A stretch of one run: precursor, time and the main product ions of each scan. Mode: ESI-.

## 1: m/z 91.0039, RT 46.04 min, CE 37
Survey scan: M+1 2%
**S, > 40 %** 64.186,72.560

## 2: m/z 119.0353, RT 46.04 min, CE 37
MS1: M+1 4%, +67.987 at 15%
**S, > 40 %** 52.695,53.803,60.182,67.418,82.368,91.807,119.036

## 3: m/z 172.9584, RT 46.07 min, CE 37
**S, > 40 %** 75.009,154.948
**W, ≤ 10 %** 50.973,110.927

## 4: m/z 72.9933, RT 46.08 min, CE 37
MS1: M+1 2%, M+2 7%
**S, > 40 %** 53.909,59.919

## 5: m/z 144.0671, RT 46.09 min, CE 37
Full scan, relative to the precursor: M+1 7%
**S, > 40 %** 61.566,64.213,72.115,75.750,83.261,130.977

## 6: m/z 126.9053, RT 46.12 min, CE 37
**S, > 40 %** 126.905

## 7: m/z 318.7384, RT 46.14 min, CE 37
**S, > 40 %** 318.739
**M, 10–40 %** 126.906
**W, ≤ 10 %** 143.937,211.080

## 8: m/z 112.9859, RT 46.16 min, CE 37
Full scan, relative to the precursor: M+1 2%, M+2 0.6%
**S, > 40 %** 55.528,68.996,72.367,78.353,94.519,101.013,112.985
**M, 10–40 %** 52.139,53.637,107.224,110.789

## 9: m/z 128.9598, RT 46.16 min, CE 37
**S, > 40 %** 57.915,61.010,65.094,69.887,81.937,83.106,90.037,90.043,111.988,119.046,119.100,119.108

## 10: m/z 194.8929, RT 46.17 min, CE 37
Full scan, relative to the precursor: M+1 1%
**S, > 40 %** 126.905
**W, ≤ 10 %** 72.225,194.893

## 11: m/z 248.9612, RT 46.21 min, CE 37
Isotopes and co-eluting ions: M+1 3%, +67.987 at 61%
**S, > 40 %** 70.979,112.986
**W, ≤ 10 %** 55.063,57.077,61.086,62.027,80.072,187.778

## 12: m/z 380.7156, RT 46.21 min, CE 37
**S, > 40 %** 126.906
**W, ≤ 10 %** 54.822,62.824,74.866,81.823,367.306,380.719

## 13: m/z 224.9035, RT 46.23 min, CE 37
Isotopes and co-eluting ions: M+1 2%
**S, > 40 %** 126.905
**W, ≤ 10 %** 224.904

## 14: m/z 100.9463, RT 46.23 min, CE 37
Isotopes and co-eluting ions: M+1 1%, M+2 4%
**S, > 40 %** 100.946
**M, 10–40 %** 71.277,71.281
**W, ≤ 10 %** 59.576,83.023,84.951,94.590

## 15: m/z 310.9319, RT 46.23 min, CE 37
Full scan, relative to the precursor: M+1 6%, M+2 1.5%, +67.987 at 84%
**S, > 40 %** 174.957
**M, 10–40 %** 146.961
**W, ≤ 10 %** 52.079,118.966,153.096

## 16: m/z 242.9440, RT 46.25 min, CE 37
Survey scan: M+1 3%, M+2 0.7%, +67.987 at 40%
**S, > 40 %** 146.962,174.957
**M, 10–40 %** 118.967
**W, ≤ 10 %** 71.049,147.922

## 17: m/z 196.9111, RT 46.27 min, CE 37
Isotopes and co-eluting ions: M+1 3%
**S, > 40 %** 126.905
**M, 10–40 %** 196.912
**W, ≤ 10 %** 71.448,72.084,72.197,72.201,88.512,104.486

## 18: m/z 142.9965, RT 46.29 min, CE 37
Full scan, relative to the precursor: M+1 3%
**S, > 40 %** 75.009
**W, ≤ 10 %** 52.495,55.962,56.478,122.373

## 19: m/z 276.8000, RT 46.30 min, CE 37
**S, > 40 %** 126.905,276.800
**W, ≤ 10 %** 125.159,246.024

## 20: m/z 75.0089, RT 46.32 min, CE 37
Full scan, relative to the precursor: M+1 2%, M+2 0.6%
**S, > 40 %** 75.009
**W, ≤ 10 %** 72.993

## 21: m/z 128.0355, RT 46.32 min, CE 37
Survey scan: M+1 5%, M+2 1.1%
**S, > 40 %** 128.036
**M, 10–40 %** 55.776,59.260,71.058,78.371,125.762

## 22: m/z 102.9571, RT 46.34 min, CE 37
**S, > 40 %** 50.065,57.861,75.396,76.835,83.730,84.220

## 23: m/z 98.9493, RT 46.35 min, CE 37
**S, > 40 %** 98.949
**W, ≤ 10 %** 57.916,58.907,72.984

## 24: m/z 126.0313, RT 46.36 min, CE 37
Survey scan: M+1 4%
**S, > 40 %** 80.262,86.369,104.668,118.587

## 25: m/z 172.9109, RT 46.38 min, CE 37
**S, > 40 %** 75.009,154.948
**W, ≤ 10 %** 72.077,93.040,120.874,127.124,165.082

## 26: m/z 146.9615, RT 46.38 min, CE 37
**S, > 40 %** 54.514,62.919,66.584,69.447,71.714,79.760,128.259,139.167

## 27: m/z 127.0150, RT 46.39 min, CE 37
**S, > 40 %** 126.905

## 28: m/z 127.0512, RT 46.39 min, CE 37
**S, > 40 %** 126.905

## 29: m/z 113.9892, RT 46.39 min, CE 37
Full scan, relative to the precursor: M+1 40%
**S, > 40 %** 78.611,78.684

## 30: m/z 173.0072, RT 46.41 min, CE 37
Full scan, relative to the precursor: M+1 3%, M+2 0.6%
**S, > 40 %** 75.009,154.948
**W, ≤ 10 %** 139.927

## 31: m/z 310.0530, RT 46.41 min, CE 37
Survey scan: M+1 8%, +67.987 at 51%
**S, > 40 %** 53.238,57.897,59.252,59.630,100.107,102.056,117.432,170.294

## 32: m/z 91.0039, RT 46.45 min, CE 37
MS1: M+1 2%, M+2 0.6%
**S, > 40 %** 61.727,63.931,72.421,72.845,73.179

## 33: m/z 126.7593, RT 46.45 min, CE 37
**S, > 40 %** 126.905
**W, ≤ 10 %** 127.049

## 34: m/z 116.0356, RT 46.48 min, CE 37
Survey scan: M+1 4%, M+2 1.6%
**S, > 40 %** 55.936,56.791,72.549,72.552,110.932

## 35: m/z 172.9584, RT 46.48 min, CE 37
**S, > 40 %** 75.009,154.948
**M, 10–40 %** 172.959
**W, ≤ 10 %** 135.929

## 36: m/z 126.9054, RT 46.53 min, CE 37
**S, > 40 %** 126.905

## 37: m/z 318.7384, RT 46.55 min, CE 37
**S, > 40 %** 318.738
**M, 10–40 %** 71.235,126.905
**W, ≤ 10 %** 59.281,73.252,97.390,99.647,106.193,199.281,200.740,201.286,227.983

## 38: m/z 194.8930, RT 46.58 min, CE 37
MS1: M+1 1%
**S, > 40 %** 126.905
**W, ≤ 10 %** 194.893

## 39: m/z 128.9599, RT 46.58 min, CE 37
**S, > 40 %** 58.392,59.440,67.149,70.441,124.408

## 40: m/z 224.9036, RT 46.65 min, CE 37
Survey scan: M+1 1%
**S, > 40 %** 126.905
**W, ≤ 10 %** 71.889,224.904

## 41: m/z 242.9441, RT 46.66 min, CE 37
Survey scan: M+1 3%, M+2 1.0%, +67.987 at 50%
**S, > 40 %** 146.962,174.957
**M, 10–40 %** 118.967
**W, ≤ 10 %** 200.188

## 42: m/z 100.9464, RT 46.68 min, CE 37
**S, > 40 %** 100.946
**W, ≤ 10 %** 54.179,96.245,97.069,99.027

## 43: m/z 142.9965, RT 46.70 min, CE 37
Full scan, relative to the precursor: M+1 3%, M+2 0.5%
**S, > 40 %** 75.009
**W, ≤ 10 %** 72.979,72.983,78.895,85.111,130.146

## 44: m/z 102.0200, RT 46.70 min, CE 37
**S, > 40 %** 50.819,51.438,73.863,84.506,98.728

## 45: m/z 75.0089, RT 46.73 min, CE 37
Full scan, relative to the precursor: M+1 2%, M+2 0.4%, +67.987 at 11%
**S, > 40 %** 75.009
**W, ≤ 10 %** 72.993

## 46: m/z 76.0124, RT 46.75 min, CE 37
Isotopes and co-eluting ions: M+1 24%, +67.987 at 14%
**S, > 40 %** 76.013
**M, 10–40 %** 52.575,63.223

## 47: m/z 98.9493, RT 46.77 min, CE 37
**S, > 40 %** 98.949
**W, ≤ 10 %** 61.021,62.971,73.069

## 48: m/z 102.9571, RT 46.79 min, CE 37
**S, > 40 %** 65.586,72.654

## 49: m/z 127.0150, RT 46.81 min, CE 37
**S, > 40 %** 126.905

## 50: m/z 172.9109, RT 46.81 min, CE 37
**S, > 40 %** 75.009,154.948
**W, ≤ 10 %** 72.072,72.076

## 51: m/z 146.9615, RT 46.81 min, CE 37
**S, > 40 %** 71.174,74.984,103.055,103.122

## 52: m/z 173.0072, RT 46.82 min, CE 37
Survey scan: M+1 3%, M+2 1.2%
**S, > 40 %** 75.009,154.948
**W, ≤ 10 %** 122.932,167.959

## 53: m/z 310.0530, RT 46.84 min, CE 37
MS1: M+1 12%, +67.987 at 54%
**S, > 40 %** 91.943,102.056,110.100,170.044
**M, 10–40 %** 158.138,241.882,290.983

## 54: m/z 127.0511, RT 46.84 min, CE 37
**S, > 40 %** 126.905

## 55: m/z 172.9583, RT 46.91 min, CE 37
**S, > 40 %** 75.009,154.948
**W, ≤ 10 %** 121.145,135.907,172.958

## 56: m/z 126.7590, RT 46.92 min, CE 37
**S, > 40 %** 126.905

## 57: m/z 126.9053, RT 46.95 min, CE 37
**S, > 40 %** 126.905

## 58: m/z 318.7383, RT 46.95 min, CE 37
**S, > 40 %** 318.738
**M, 10–40 %** 126.906
**W, ≤ 10 %** 81.923,272.881

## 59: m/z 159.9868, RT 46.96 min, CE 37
**S, > 40 %** 61.988
**M, 10–40 %** 70.145,74.211,86.896,121.411

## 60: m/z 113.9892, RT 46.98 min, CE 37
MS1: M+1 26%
**S, > 40 %** 58.761,77.679,110.098

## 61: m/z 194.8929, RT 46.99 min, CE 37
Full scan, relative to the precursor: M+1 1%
**S, > 40 %** 126.905
**W, ≤ 10 %** 72.224,194.894

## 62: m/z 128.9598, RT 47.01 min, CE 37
**S, > 40 %** 54.350,68.264,69.775,72.363,84.202,91.206,117.681

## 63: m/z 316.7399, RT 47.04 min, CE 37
**S, > 40 %** 316.740
**M, 10–40 %** 112.986,126.905
**W, ≤ 10 %** 73.909

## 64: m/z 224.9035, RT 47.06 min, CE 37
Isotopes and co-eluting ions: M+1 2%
**S, > 40 %** 126.905
**W, ≤ 10 %** 224.904

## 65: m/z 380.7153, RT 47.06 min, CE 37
**S, > 40 %** 126.905
**W, ≤ 10 %** 56.914,139.078,380.717

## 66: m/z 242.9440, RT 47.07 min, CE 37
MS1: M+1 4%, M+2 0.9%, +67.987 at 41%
**S, > 40 %** 146.962,174.957
**M, 10–40 %** 118.966
**W, ≤ 10 %** 205.777

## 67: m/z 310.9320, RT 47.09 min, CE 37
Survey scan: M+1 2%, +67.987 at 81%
**S, > 40 %** 146.962,174.957
**M, 10–40 %** 145.801,197.131

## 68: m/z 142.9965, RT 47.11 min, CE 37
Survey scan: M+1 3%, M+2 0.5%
**S, > 40 %** 75.009
**W, ≤ 10 %** 68.958,79.521,89.574,90.086,123.481

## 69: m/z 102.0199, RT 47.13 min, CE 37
**S, > 40 %** 58.233,69.897,87.689

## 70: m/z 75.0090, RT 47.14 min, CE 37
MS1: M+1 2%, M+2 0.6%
**S, > 40 %** 75.009
**W, ≤ 10 %** 72.993

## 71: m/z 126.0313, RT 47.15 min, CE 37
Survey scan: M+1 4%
**S, > 40 %** 50.808,53.185,77.864

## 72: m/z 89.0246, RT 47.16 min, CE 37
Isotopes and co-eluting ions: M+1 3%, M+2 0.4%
**S, > 40 %** 89.025
**M, 10–40 %** 57.494,72.274,74.967,77.235,78.921,81.498

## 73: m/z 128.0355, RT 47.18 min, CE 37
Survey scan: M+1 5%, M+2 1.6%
**S, > 40 %** 128.036
**M, 10–40 %** 52.099,54.338,56.606,60.646,62.625,125.843

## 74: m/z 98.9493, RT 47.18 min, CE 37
**S, > 40 %** 98.949
**W, ≤ 10 %** 50.246,61.350,94.195

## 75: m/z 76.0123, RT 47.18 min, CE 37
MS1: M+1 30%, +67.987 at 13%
**S, > 40 %** 76.012
**M, 10–40 %** 51.237,52.306,53.167,53.907,54.314,62.499,62.762,63.228,63.554,64.328,64.924,74.001,74.151

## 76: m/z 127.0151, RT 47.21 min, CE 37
**S, > 40 %** 126.905

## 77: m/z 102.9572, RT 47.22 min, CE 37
**S, > 40 %** 60.776,65.583,66.683,72.865,74.707

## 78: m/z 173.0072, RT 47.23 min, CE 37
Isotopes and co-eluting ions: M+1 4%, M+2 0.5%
**S, > 40 %** 75.009,154.948
**W, ≤ 10 %** 76.947,156.071

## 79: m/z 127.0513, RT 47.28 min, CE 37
**S, > 40 %** 126.905

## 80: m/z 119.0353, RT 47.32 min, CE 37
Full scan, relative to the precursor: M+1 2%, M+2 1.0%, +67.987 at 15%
**S, > 40 %** 61.384,62.842,84.403,104.541,119.036

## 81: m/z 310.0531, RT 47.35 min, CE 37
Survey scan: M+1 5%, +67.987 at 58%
**S, > 40 %** 72.077,102.056,110.923,170.044,174.079,192.040,199.048,214.753

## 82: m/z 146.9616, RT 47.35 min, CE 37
**S, > 40 %** 52.907,66.424,77.621,106.337

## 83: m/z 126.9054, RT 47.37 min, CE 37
**S, > 40 %** 126.905

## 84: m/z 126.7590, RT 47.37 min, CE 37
**S, > 40 %** 126.905

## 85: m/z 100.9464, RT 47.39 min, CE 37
**S, > 40 %** 100.946
**W, ≤ 10 %** 58.275,59.044,66.200,68.213,68.834,75.044,79.738,86.601

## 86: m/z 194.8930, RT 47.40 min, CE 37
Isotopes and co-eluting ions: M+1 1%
**S, > 40 %** 126.905
**W, ≤ 10 %** 70.985,194.894

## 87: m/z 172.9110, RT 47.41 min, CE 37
**S, > 40 %** 75.009,154.948
**W, ≤ 10 %** 67.060,69.931

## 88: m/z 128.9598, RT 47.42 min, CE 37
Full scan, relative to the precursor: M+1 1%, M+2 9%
**S, > 40 %** 56.970,56.981,72.365,122.966

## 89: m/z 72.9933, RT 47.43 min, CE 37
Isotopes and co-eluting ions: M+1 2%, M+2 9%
**S, > 40 %** 72.671

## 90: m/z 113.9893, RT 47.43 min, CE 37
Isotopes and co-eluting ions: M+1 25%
**S, > 40 %** 52.311,57.648,58.542,94.651

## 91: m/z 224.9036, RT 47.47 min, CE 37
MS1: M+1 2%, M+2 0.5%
**S, > 40 %** 126.906
**W, ≤ 10 %** 71.678

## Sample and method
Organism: Mus musculus
Acquired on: Thermo Q Exactive Plus Orbitrap
Study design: Primary hepatocytes from GLS2 knockout and wild-type mice were compared after a glutamine-free period and 60 min of glutamine resupply. The aim was to find metabolite features altered by GLS2 loss and to test a retention time prediction model for identifying them.
Material: primary hepatocytes
Time: 60 min after glutamine
Genotype: wild type
Treatment: 5 mM glutamine resupply after glutamine-free medium
Run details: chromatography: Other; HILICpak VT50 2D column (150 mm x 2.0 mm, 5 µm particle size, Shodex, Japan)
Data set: GLS2KO vs WT mouse hepatocytes
